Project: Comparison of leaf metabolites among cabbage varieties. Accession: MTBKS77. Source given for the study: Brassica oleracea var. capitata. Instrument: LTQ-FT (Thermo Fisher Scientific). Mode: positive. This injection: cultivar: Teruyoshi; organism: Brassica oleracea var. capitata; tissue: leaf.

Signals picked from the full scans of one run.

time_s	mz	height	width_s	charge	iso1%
3116	780.515	8.9e3	25	-	-
3116	381.026	7.3e3	12	-	-
3117	641.271	2.0e4	36	-	-
3117	236.180	1.8e4	70	-	-
3117	617.514	1.5e4	27	-	-
3117	1139.583	1.4e4	18	1	97
3119	609.302	3.2e4	120	-	-
3119	801.549	1.7e4	28	-	-
3119	851.253	1.4e4	105	-	-
3119	539.619	1.3e4	27	-	-
3119	391.274	1.3e4	23	-	-
3119	612.290	1.2e4	47	-	-
3119	1121.734	1.0e4	20	-	-
3119	376.051	9.8e3	100	-	-
3119	391.292	8.1e3	27	-	-
3121	1286.170	1.8e4	29	-	-
3121	526.431	1.3e4	44	-	-
3121	311.995	1.3e4	45	-	-
3121	658.510	1.0e4	14	-	-
3121	1288.170	9.0e3	7	-	-
3123	666.603	3.4e4	68	1	43
3123	811.402	2.1e4	37	-	-
3123	1372.380	1.5e4	42	-	-
3123	235.185	1.5e4	30	-	-
3123	579.271	1.1e4	20	-	-
3123	1123.825	9.5e3	29	-	-
3123	609.316	8.4e3	23	-	-
3124	540.947	3.1e4	39	-	-
3124	609.238	1.9e4	61	-	-
3126	998.290	1.8e4	12	-	-
3126	482.405	1.5e4	25	-	-
3126	811.376	1.5e4	90	-	-
3126	215.847	1.1e4	16	-	-
3126	1254.536	9.9e3	32	-	-
3126	630.191	9.1e3	21	-	-
3128	956.570	1.6e4	25	-	-
3128	359.751	1.4e4	14	-	-
3128	1139.617	1.1e4	13	-	-
3128	1101.609	1.0e4	32	1	69
3128	1141.580	9.3e3	34	-	-
3128	1126.622	8.8e3	27	-	-
3130	1015.500	3.1e4	184	1	92
3130	392.287	2.7e4	9	-	-
3131	379.010	6.1e3	16	-	-
3133	1371.382	2.5e4	54	-	-
3133	1124.538	2.5e4	79	-	-
3133	1123.794	1.8e4	36	-	-
3133	1118.765	6.6e3	9	-	-
3135	1369.384	2.7e4	134	-	-
3135	1384.399	1.4e4	57	-	-
3135	438.379	9.7e3	13	-	-
3137	235.165	1.0e4	20	-	-
3137	842.591	7.7e3	11	-	-
3137	728.346	4.8e3	7	-	-
3139	1107.676	1.7e4	97	-	-
3139	556.173	1.3e4	58	-	-
3140	309.997	2.7e4	16	1	28
3140	359.752	1.3e4	20	-	-
3140	1060.683	1.2e4	11	-	-
3140	1125.540	1.2e4	20	-	-
3140	1295.367	1.1e4	34	-	-
3140	382.037	7.2e3	9	-	-
3142	726.343	2.2e4	13	-	-
3142	1119.656	1.2e4	13	-	-
3142	1286.171	1.0e4	20	-	-
3142	381.029	9.6e3	27	-	-
3142	1085.697	6.1e3	16	-	-
3144	1037.427	1.2e4	18	-	-
3144	1012.306	7.5e3	16	-	-
3144	657.267	7.3e3	16	-	-
3146	865.658	1.7e4	77	-	-
3146	380.016	5.8e3	16	-	-
3148	609.269	2.3e4	25	-	-
3148	1029.516	1.5e4	41	-	-
3148	818.414	1.4e4	23	-	-
3148	788.626	1.2e4	14	-	-
3148	1382.399	1.1e4	56	-	-
3149	1104.705	8.2e3	18	-	-
3151	1231.247	1.3e4	28	-	-
3151	1450.947	1.2e4	21	-	-
3151	1123.433	6.9e3	14	-	-
3153	843.657	1.3e4	47	-	-
3153	716.230	1.1e4	13	-	-
3155	729.368	1.2e4	12	-	-
3155	1121.734	8.5e3	23	-	-
3155	727.303	7.0e3	30	-	-
3156	794.598	1.1e4	23	-	-
3156	1140.698	9.5e3	10	-	-
3156	842.715	7.8e3	25	-	-
3158	1386.829	2.2e4	30	-	-
3160	842.653	2.1e4	41	-	-
3160	794.561	1.8e4	21	1	53
3160	607.248	1.0e4	23	-	-
3160	1221.344	9.8e3	29	-	-
3162	607.279	2.4e4	22	-	-
3162	497.112	1.0e4	12	-	-
3162	1200.761	8.1e3	26	-	-
3162	308.005	6.8e3	18	-	-
3163	1385.824	2.7e4	23	-	-
3163	616.502	2.6e4	28	-	-
3163	794.537	1.8e4	28	-	-
3163	799.518	9.8e3	20	-	-
3165	235.165	2.2e4	15	-	-
3165	607.313	1.8e4	25	1	45
3165	1028.515	1.4e4	52	-	-
3165	608.307	1.4e4	18	-	-
3165	777.550	1.3e4	13	-	-
3165	799.490	1.1e4	13	-	-
3165	1296.366	1.1e4	29	-	-
3165	1126.612	9.3e3	18	-	-
3165	796.544	5.8e3	15	-	-
3165	493.106	5.1e3	11	-	-
3166	1198.689	1.3e4	20	2	116
3166	999.558	9.0e3	13	-	-
3168	724.371	2.7e4	16	-	-
3168	815.508	2.6e4	20	1	46
3168	842.694	1.3e4	18	-	-
3168	1139.732	8.4e3	110	-	-
3169	1215.567	1.2e4	25	1	96
3169	925.273	9.9e3	25	-	-
3169	794.615	8.7e3	13	-	-
3169	307.994	5.2e3	13	-	-
3171	727.348	1.8e4	55	-	-
3171	1495.811	1.7e4	134	-	-
3171	795.540	1.1e4	27	-	-
3171	1125.540	6.8e3	18	-	-
3173	308.000	3.6e4	18	-	-
3173	309.998	3.5e4	27	-	-
3173	397.383	1.6e4	23	-	-
3173	1123.507	1.5e4	51	-	-
3173	470.357	1.1e4	33	-	-
3173	999.291	1.1e4	15	-	-
3174	382.029	3.0e4	35	-	-
3174	376.022	2.2e4	65	-	-
3174	726.408	1.0e4	13	-	-
3176	235.166	3.0e4	13	-	-
3176	1017.498	1.3e4	84	-	-
3176	1450.950	1.3e4	12	-	-
3176	1107.709	9.7e3	17	-	-
3176	381.028	5.8e3	12	-	-
3176	608.317	4.1e3	9	-	-
3178	1124.757	3.1e4	266	-	-
3178	1231.748	1.7e4	15	-	-
3178	1124.508	7.7e3	48	-	-
3178	702.181	7.0e3	13	-	-
3180	235.165	3.4e4	8	-	-
3180	1133.745	1.5e4	31	-	-
3180	727.303	7.8e3	78	-	-
3183	729.369	1.4e4	53	-	-
3183	1383.400	1.4e4	59	-	-
3183	539.629	1.4e4	44	-	-
3183	555.175	1.4e4	49	-	-
3183	818.915	1.3e4	51	-	-
3185	556.173	1.1e4	21	-	-
3185	716.230	1.0e4	26	-	-
3186	703.213	2.0e4	77	1	65
3186	235.186	1.2e4	78	-	-
3188	864.655	2.9e4	81	-	-
3188	667.606	1.3e4	29	-	-
3188	630.191	1.1e4	13	-	-
3188	352.259	7.3e3	8	-	-
3190	1139.574	1.5e4	130	-	-
3190	726.260	6.9e3	13	-	-
3190	810.957	5.8e3	19	-	-
3191	1035.429	2.3e4	44	-	-
3191	1123.826	9.3e3	69	-	-
3191	790.248	7.9e3	12	-	-
3191	843.656	6.9e3	8	-	-
3193	382.029	3.3e4	19	-	-
3193	1125.613	3.0e4	269	-	-
3193	816.640	2.0e4	24	-	-
3193	1122.645	1.4e4	51	-	-
3195	816.614	1.9e4	23	-	-
3195	1385.397	1.4e4	8	-	-
3195	497.111	1.3e4	52	-	-
3195	1424.932	1.3e4	26	-	-
3196	726.343	3.3e4	49	-	-
3196	1125.540	6.4e3	26	-	-
3198	727.395	1.7e4	85	-	-
3198	539.622	1.2e4	14	-	-
3198	494.121	8.5e3	14	-	-
3198	1444.400	8.4e3	33	-	-
3198	398.385	6.4e3	14	-	-
3200	309.997	3.1e4	32	-	-
3200	266.232	1.2e4	75	-	-
3200	1221.346	1.2e4	11	-	-
3200	556.173	9.8e3	12	-	-
3202	1036.429	1.7e4	29	-	-
3202	796.595	1.5e4	11	-	-
3203	391.284	1.3e4	23	-	-
3203	817.616	1.0e4	34	-	-
3203	223.513	9.1e3	46	-	-
3205	397.383	1.8e4	36	-	-
3205	1140.622	1.1e4	24	-	-
3205	1139.618	6.6e3	18	-	-
3207	430.371	2.7e4	63	-	-
3207	376.022	1.9e4	17	-	-
3207	818.663	1.6e4	38	-	-
3207	653.573	9.1e3	9	-	-
3207	1124.510	8.8e3	10	-	-
